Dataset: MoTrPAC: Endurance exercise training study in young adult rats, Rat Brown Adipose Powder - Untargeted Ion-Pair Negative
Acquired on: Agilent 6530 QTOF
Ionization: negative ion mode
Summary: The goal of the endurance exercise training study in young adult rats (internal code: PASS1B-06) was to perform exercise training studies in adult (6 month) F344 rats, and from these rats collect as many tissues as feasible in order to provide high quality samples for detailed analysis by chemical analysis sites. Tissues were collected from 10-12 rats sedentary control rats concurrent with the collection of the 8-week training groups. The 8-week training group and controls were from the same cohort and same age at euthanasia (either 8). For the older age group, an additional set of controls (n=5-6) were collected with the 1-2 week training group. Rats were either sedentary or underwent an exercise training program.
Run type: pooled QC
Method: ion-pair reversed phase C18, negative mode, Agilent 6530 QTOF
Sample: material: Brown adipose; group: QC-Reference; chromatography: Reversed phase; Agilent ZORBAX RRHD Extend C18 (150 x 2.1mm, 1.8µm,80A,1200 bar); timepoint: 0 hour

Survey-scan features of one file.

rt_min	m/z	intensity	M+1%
3.64	416.979	4.8e3	-
3.64	511.950	2.8e3	-
3.64	491.960	1.9e3	-
3.66	370.920	2.3e3	-
3.66	605.909	2.0e3	-
3.66	442.971	1.8e3	-
3.67	425.062	4.5e3	-
3.67	365.919	4.0e3	40
3.67	445.030	2.3e3	-
3.67	406.992	2.2e3	-
3.67	431.079	1.9e3	-
3.67	732.930	1.8e3	-
3.67	465.016	1.7e3	-
3.69	349.076	4.9e3	-
3.69	443.035	3.6e3	-
3.69	535.154	2.8e3	-
3.69	383.013	2.7e3	-
3.69	507.065	2.5e3	-
3.71	440.028	2.8e3	-
3.71	199.851	2.0e3	-
3.72	436.108	4.7e3	24
3.72	366.999	3.3e3	-
3.72	326.017	2.1e3	-
3.72	425.992	2.0e3	-
3.74	147.049	3.6e3	-
3.76	515.046	4.7e3	-
3.76	320.098	3.8e3	-
3.76	102.056	3.3e3	-
3.76	151.062	2.5e3	-
3.76	258.979	2.2e3	-
3.76	367.998	2.1e3	-
3.76	722.028	2.0e3	-
3.76	909.034	2.0e3	66
3.76	115.921	1.9e3	-
3.76	128.035	1.8e3	-
3.77	371.000	4.5e3	-
3.77	351.017	3.2e3	-
3.77	500.082	3.2e3	-
3.77	215.960	1.9e3	-
3.77	728.044	1.8e3	66
